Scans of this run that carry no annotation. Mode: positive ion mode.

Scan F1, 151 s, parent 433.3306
99.0826=8
127.0221=12
141.0459=15
208.9344=11
210.8873=19
275.1678=17
288.9922=27
293.3632=11
307.2131=7
318.9962=18
320.0795=7
320.9166=100
321.9490=17
322.9043=89
323.8372=4
345.0486=5
353.0613=6
370.2121=9
388.2453=16
392.7711=7
415.2436=11
416.2780=10

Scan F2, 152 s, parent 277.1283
141.1083=4
148.0983=4
149.0894=3
153.0368=5
157.0473=5
163.1226=6
191.0277=13
203.1058=100
206.0363=4
207.0258=4
217.1864=12
221.1453=5
231.1024=17
232.2661=6
232.9887=14
234.0638=4
235.0249=6
235.7754=7
236.8138=12
249.0306=6
259.1494=44
260.0987=9

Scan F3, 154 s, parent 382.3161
101.1057=7
103.0704=100
115.0955=7
138.0098=11
143.1040=14
159.1850=12
175.0563=56
225.8633=6
280.2791=5
290.2229=6
296.2169=5
308.2337=6
311.3752=9
321.2961=5
322.1923=11
324.2063=5
336.9768=57
339.0761=12
341.8642=20
347.2549=8
363.7257=17
365.2601=52

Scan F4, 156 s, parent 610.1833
149.0446=15
167.0552=4
221.0838=29
225.0413=2
239.0944=12
266.9986=5
281.0508=15
285.0093=27
299.0614=18
344.9748=4
355.0694=100
400.9844=12
415.0358=9
418.9948=6

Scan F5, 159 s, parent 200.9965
100.9566=6
114.1151=2
115.9801=5
118.9671=11
125.9720=3
133.9904=5
136.9539=3
140.9955=2
142.0032=13
157.0267=30
159.0060=9
159.9698=100
160.0131=8
170.0094=3
173.9930=3
175.0378=2
177.9802=27
185.0332=4

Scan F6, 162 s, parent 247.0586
151.0563=3
155.0098=10
173.0155=22
187.1788=2
203.0924=100
204.0699=10
229.0639=16

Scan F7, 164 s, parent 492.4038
123.0475=3
320.3026=2
351.1924=2
391.2507=6
393.4281=2
400.1911=4
411.1479=14
413.3662=3
429.2289=24
430.3255=3
434.2564=5
436.1959=4
447.2446=100
448.1783=3
460.1937=3
474.2016=17
475.3012=19

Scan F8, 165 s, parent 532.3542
319.1088=4
375.1717=100
431.2341=77
487.2964=27
532.3541=5

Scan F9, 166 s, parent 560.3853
167.2071=14
203.1868=14
279.1366=12
285.1878=12
370.4312=14
383.2650=13
388.3521=32
403.3318=15
437.4885=12
455.3329=13
460.2674=20
487.4400=100
497.3861=74
515.2718=59
516.2913=17
524.3154=30
525.5345=15
526.4225=17
528.3533=14
530.3055=13
542.3103=34
543.3705=33

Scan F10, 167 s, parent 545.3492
124.1073=10
245.0283=10
306.1075=17
322.1917=12
335.8546=14
350.2551=9
369.3009=13
446.3552=15
447.4325=10
448.2438=10
464.4973=26
471.2946=35
482.3872=53
488.2741=17
489.2285=12
496.0974=30
499.7870=16
500.4285=100
503.3616=16
517.5238=14
527.4462=54
528.3399=42

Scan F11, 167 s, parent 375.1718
263.0466=100
319.1093=84
375.1721=19

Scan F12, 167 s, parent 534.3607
99.0940=3
110.9554=3
276.7440=3
319.1056=4
322.9577=3
340.3431=3
349.8051=3
375.1726=13
376.1749=65
377.1776=100
431.2374=6
432.2368=36
433.2395=97
488.2958=7
489.3030=39
534.3583=8

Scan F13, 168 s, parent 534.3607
432.2388=10
433.2006=16
488.3185=22
489.2956=100
490.2233=2

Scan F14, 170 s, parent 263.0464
110.9870=5
121.1594=6
141.1001=2
151.0861=4
165.0593=4
177.1832=4
179.1167=3
189.2215=5
193.1661=7
198.9236=18
202.9825=24
204.1847=3
205.1104=12
217.1651=7
218.9325=8
221.2632=7
227.1495=5
231.1450=2
235.1855=18
244.2456=5
245.1539=100
246.1053=4

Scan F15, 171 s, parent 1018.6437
345.3345=25
377.2771=22
397.4482=20
403.4697=16
432.3723=19
477.1409=15
578.2571=29
584.4093=26
596.4488=17
685.4193=43
709.4729=28
756.1302=32
759.9868=37
902.7670=35
937.7638=37
962.5679=17
963.4724=45
973.8615=63
983.6237=17
985.1558=76
986.8176=16
1000.7699=100

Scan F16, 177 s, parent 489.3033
319.1089=2
320.1123=9
321.1151=10
375.1736=10
376.1749=60
377.1777=100
432.2373=7
433.2399=29
487.1326=2

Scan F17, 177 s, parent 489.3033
376.1372=7
377.1432=11
431.2572=2
432.2455=30
433.2025=100
433.9108=4
471.2191=3

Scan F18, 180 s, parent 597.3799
391.0262=31
411.2658=9
443.3007=52
497.4240=14
499.2748=22
505.1943=76
525.5411=9
534.0787=27
537.2057=15
538.3564=11
541.2062=77
542.1074=15
551.5991=10
552.3929=47
553.3519=25
554.3402=10
555.4109=9
562.3356=10
565.1969=10
569.4779=12
579.3071=100
580.3496=35

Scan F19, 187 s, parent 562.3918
409.4339=6
431.3262=12
432.5097=11
448.4626=6
471.3994=14
481.3120=15
487.3760=70
488.3931=13
489.4392=14
491.1869=8
499.3522=57
502.0809=9
504.4721=9
517.3071=47
519.4578=7
526.3427=7
527.3333=30
528.2929=7
535.1898=7
544.4031=100
545.3195=20
553.7942=41

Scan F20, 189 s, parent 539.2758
209.0945=3
211.0467=4
229.0172=5
269.1386=6
283.1162=5
293.1704=29
311.2114=49
367.2827=6
371.3039=3
385.2408=100
386.1867=3
399.1861=3
439.1286=2
465.2906=6
476.3150=2
479.2485=3
494.2597=3
495.4512=3
503.4459=4
506.1415=14
521.2509=77
522.1599=46

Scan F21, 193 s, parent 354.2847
103.0461=100
175.0586=75
309.2223=3
336.3670=8
337.2255=31

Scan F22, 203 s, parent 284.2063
104.9327=6
120.9866=9
202.0520=3
202.9643=100
203.8282=3
224.1157=3
239.1498=74
241.0721=4
243.0265=2
252.2428=2
266.0950=11
267.2657=10

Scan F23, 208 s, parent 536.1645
147.0654=5
149.0447=59
167.0551=11
221.0840=11
223.0632=11
225.0427=4
239.0943=6
281.0509=82
299.0615=100
326.9654=8
341.0172=12
344.9760=25
355.0699=3
359.0281=16
415.0363=45
503.1071=3

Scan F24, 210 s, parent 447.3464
141.0368=55
148.9780=3
271.9405=2
289.0739=100
297.0440=4
307.1185=41
312.8941=13
343.0416=5
387.9284=3
402.7482=4
406.9165=2
429.0904=11
430.1085=6
431.0695=92
431.9382=4

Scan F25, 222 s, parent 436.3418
210.9009=4
320.9782=2
322.9844=14
323.8526=6
324.8572=14
325.8849=2
391.1777=100
391.9809=2
418.1096=4
419.0393=4

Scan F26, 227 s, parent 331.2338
185.1096=100
187.0825=11
199.0963=21
256.1605=13
274.1368=11
288.1694=5

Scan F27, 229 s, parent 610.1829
149.0447=19
150.0436=5
221.0839=28
222.0845=17
239.0946=12
240.0956=7
267.0015=6
267.9970=4
281.0515=11
282.0511=11
285.0094=23
286.0093=23
299.0614=17
300.0625=12
355.0692=70
356.0701=100
400.9828=6
401.9848=13
415.0349=5
416.0364=8
418.9932=4
419.9909=8

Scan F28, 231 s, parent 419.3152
111.0147=2
127.0552=58
148.9595=16
265.2474=3
272.1916=3
274.0104=5
275.0657=100
279.1178=2
293.1925=38
320.1560=4
338.1993=4
356.1694=3
360.2444=2
373.9955=13
374.7592=2
378.1953=3
378.9932=3
382.9601=3
387.1821=4
401.2363=7
402.2115=14
410.3036=3

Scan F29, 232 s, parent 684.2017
116.0094=2
149.0447=34
167.0546=6
209.0128=3
221.0839=34
223.0632=7
225.0423=29
239.0946=16
266.9963=3
275.7880=2
281.0507=11
285.0091=20
299.0618=15
341.0176=73
355.0693=58
359.0279=100
400.9836=9
415.0323=3
418.9937=7
429.0881=34
475.0007=4
475.5193=2

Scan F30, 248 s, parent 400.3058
111.1104=2
129.0351=4
255.2847=7
256.2064=14
273.2638=3
274.3392=3
299.2211=3
300.1857=3
301.2479=11
319.3700=14
327.2830=2
337.2534=100
338.2166=3
340.2620=2
355.3068=19
356.9321=3
368.3110=2
382.3293=11
383.3994=12

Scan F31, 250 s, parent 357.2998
87.0907=3
115.0064=50
133.0987=24
217.1360=8
227.0544=19
243.9994=4
245.1640=100
254.3079=3
257.1979=5
269.1154=5
275.0705=3
294.1743=4
299.0968=7
301.2077=4
312.2030=15
313.0333=7
315.8892=8
316.9851=10
321.3412=3
325.2643=6
339.3088=20
340.2466=5

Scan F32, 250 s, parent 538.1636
149.0446=90
150.0441=13
151.0411=25
167.0547=17
221.0845=11
223.0638=11
239.0940=9
281.0509=67
282.0510=31
283.0480=76
299.0619=78
300.0620=33
301.0588=100
328.9634=11
343.0153=16
344.9758=10
345.9789=9
346.9744=36
359.0273=11
361.0264=19
415.0364=12
417.0345=83

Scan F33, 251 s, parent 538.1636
280.9740=9
282.0752=4
283.0008=11
504.3138=3
505.1618=29
519.7761=4
521.1179=100

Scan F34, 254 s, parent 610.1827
149.0447=17
167.0552=3
221.0840=28
225.0421=2
239.0946=11
266.9990=5
281.0509=14
285.0095=28
299.0617=17
344.9763=6
355.0695=100
400.9846=10
415.0362=9
418.9941=7
425.3248=3

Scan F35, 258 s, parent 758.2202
149.0447=82
160.1019=5
161.1811=6
167.0552=16
174.9123=5
184.0736=15
221.0839=44
225.0429=36
239.0938=18
248.8582=5
281.0506=83
285.0080=23
295.1518=6
299.0612=100
326.9659=14
329.9765=5
341.0182=41
344.9758=37
355.0704=26
359.0285=64
415.0357=23
606.7711=6

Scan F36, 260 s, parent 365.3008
156.1404=4
174.1089=96
174.9670=5
232.2577=5
304.8883=2
319.2840=3
320.1606=100
321.2474=5
323.0905=2
347.1953=23
348.3833=5

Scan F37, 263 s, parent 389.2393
116.0766=2
185.1209=6
199.1102=16
211.1319=2
243.0331=13
245.1377=2
268.1878=2
274.2689=2
288.1570=100
289.2382=6
300.2269=2
314.1342=5
326.3029=3
344.0960=5
357.2529=4
371.2705=4
372.2874=4

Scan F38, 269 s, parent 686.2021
267.0491=3
341.0566=9
342.1207=11
343.0750=8
355.0301=16
356.1339=8
357.0370=17
371.0992=7
429.1292=38
430.0674=20
431.0872=100
431.9062=3
446.2165=2
447.1471=3
501.3957=3
565.1437=4
605.6017=3
623.4636=3
640.6536=3
641.5909=3
652.9998=3
669.0364=11

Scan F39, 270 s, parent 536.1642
147.0655=4
149.0447=57
167.0552=12
221.0840=12
223.0633=10
225.0433=4
239.0946=5
281.0510=82
283.0321=2
299.0616=100
326.9656=7
341.0179=11
344.9761=23
355.0696=3
359.0280=16
415.0364=49

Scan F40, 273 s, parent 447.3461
115.1117=2
141.0191=78
149.0054=7
253.1242=4
288.3184=12
289.1210=100
307.1806=38
384.2969=6
402.2887=4
411.2225=2
429.3716=12
430.1860=5
431.0786=44
432.1832=4

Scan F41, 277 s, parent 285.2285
143.0837=10
185.1208=100
197.1756=3
228.2011=11
242.2549=4
243.1184=3
267.1001=9
268.1590=2

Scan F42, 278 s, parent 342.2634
149.0959=4
196.0323=4
201.1983=48
211.2555=6
230.1626=7
239.2614=6
261.3058=9
269.0820=57
279.2912=27
280.1840=5
281.1000=5
284.1406=7
285.3104=12
296.2434=8
297.2463=100
298.1673=9
300.8879=9
306.1937=9
307.1244=11
310.3517=5
324.2747=48
325.2552=48

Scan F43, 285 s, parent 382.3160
103.1194=100
175.1670=42
179.1653=5
199.1421=4
206.1044=4
217.1234=5
220.1664=4
222.1692=5
238.9132=4
283.3061=5
309.0085=12
316.3168=4
319.1749=26
322.3419=8
323.3106=5
327.2264=4
328.2694=9
337.3256=38
347.2666=8
350.3381=7
364.2282=76
365.2066=27

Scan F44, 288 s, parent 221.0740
87.1122=7
116.8591=4
125.0092=9
135.0027=2
145.1279=12
159.0617=8
161.0567=41
163.0661=11
165.2111=16
175.0709=24
176.0698=11
178.1018=6
179.9969=17
193.2000=18
203.0205=100

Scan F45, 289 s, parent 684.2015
147.0661=3
149.0447=30
167.0551=6
207.0311=4
221.0838=39
223.0631=7
225.0425=30
227.0213=3
239.0940=17
267.0014=4
281.0505=14
285.0093=20
299.0619=16
324.9770=3
341.0175=70
355.0690=67
359.0278=100
400.9845=12
415.0357=3
418.9943=7
429.0873=33
475.0055=5

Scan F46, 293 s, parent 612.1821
149.0448=27
221.0837=32
222.0859=9
223.0806=14
239.0936=11
241.0919=7
281.0506=11
282.0517=8
283.0488=8
285.0095=21
286.0101=7
287.0052=23
299.0613=16
300.0634=7
301.0573=15
346.9725=6
355.0691=61
356.0700=41
357.0671=100
402.9822=16
417.0324=13
420.9924=10

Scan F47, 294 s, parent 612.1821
221.0591=2
223.0681=4
269.1082=2
281.0984=4
283.0434=3
355.0382=52
356.0903=46
357.0896=100
357.9669=5
371.2087=3
372.2777=5
373.1882=6
465.3276=3
549.3393=4
567.4241=3
579.1726=6
594.1967=4
595.2742=7

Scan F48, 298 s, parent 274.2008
104.0240=3
153.1423=3
173.1284=9
196.1112=11
201.0164=16
201.0460=15
201.0975=3
203.0322=100
214.0840=9
219.0568=8
231.0631=7

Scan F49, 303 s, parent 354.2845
103.0791=100
175.0899=80
175.8881=3
254.2390=2
267.0232=7
291.2995=4
309.0996=16
313.1262=2
318.3386=2
319.3076=4
336.2408=18
337.2310=50

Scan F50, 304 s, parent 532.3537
375.2533=3
431.3493=21
451.3714=3
469.3181=10
487.3065=100
488.1677=2
514.3217=9
515.3730=6

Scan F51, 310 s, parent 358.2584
115.1313=8
137.1204=21
144.0415=6
145.0741=10
155.0991=35
168.1882=3
179.1274=9
197.0727=5
202.0708=3
245.1324=9
246.1990=14
277.2163=14
281.1875=12
295.2219=43
298.3626=3
299.1915=33
300.2680=5
313.1857=100
314.1678=7
316.6997=3
340.1817=17
341.3134=23

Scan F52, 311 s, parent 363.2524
99.1215=28
149.0053=17
167.0063=2
247.0923=100
265.1808=18
300.2118=2
318.1988=5
327.1612=3
345.2358=27
346.1172=5

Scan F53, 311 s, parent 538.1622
149.0447=94
150.0433=10
151.0415=26
167.0558=15
221.0844=14
223.0652=12
225.0583=9
281.0510=70
282.0508=37
283.0480=81
299.0616=83
300.0623=40
301.0587=100
328.9619=10
343.0157=15
344.9732=9
345.9775=11
346.9737=37
361.0255=22
415.0380=8
416.0356=14
417.0345=89

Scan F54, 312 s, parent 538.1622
281.0086=9
282.0428=4
283.0261=11
299.0003=2
505.1332=32
520.3281=10
521.1608=100

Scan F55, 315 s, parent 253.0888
133.0225=3
137.0899=2
151.1069=3
165.1878=4
175.1392=3
177.0047=3
189.2292=2
193.2090=5
195.0384=12
197.1888=3
207.1176=12
209.0761=5
210.8039=13
217.1384=28
225.1363=6
235.1007=100

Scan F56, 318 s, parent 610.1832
149.0448=17
167.0551=3
221.0840=26
225.0432=2
239.0945=11
266.9984=5
281.0511=15
285.0095=30
299.0616=18
344.9766=5
355.0696=100
400.9847=12
415.0363=9
418.9945=6
425.3268=5

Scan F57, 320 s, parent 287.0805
95.0878=3
171.2102=2
175.0218=3
177.0602=100
187.1621=6
206.2361=5
222.9807=2
226.0272=3
231.8223=3
242.1128=6
243.1518=4
251.1706=4
255.2106=3
259.2604=6
267.0272=3
269.2562=40
270.2054=14

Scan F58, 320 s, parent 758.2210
147.0643=8
149.0448=73
167.0570=8
184.0725=30
221.0839=51
225.0432=30
236.9154=6
239.0946=15
281.0506=78
285.0100=14
285.2091=5
299.0613=100
323.4035=5
341.0178=48
344.9748=18
345.7393=5
355.0690=43
359.0280=68
400.4490=5
415.0374=48
429.0865=15
747.0096=6

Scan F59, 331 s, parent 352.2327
99.0251=3
101.0774=2
113.0049=2
123.1015=2
131.0714=2
289.0419=21
307.0956=100
307.9146=3
334.2729=12
335.2583=4

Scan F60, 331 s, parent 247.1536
91.0545=3
121.1014=2
143.0111=4
155.0158=3
157.0268=22
159.0063=7
159.0410=4
161.0223=4
171.0171=8
175.0398=3
185.0229=6
187.0373=4
193.7901=2
201.0162=41
202.0192=4
203.0321=100
204.0161=4
204.0365=4
229.1234=2
247.1532=8

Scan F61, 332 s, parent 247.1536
108.9602=2
121.0524=4
124.1401=4
127.0546=5
131.0086=5
135.0309=4
136.9378=3
147.1196=3
151.0362=2
163.1767=3
165.0408=3
175.0923=5
187.0932=3
189.0047=12
191.2300=6
201.1873=4
202.9852=100
203.9630=25
217.0715=4
219.2049=11
229.1575=28
229.9122=6

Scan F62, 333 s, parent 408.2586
97.0967=7
99.0594=13
111.0709=7
123.0499=14
155.0979=7
157.1282=8
276.2579=7
278.2514=8
279.1497=8
307.0834=8
327.3056=12
334.1931=7
345.3004=30
348.2030=9
350.1719=7
362.2012=7
363.2463=100
364.3823=8
366.8766=8
372.1598=7
390.2156=74
391.2577=34

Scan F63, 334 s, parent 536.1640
147.0656=5
149.0446=56
167.0550=12
221.0836=13
223.0630=10
225.0422=4
239.0945=5
281.0507=80
299.0614=100
326.9654=7
341.0172=10
344.9759=22
355.0693=3
359.0277=14
415.0360=49
503.1069=3

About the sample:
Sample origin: Mus musculus
Acquired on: LTQ Orbitrap Velos Pro
Method: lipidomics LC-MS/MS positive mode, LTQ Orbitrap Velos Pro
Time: 2 days
Material: lung
Title: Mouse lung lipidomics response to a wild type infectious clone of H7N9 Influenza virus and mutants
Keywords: omics, lipidomics, H7N9
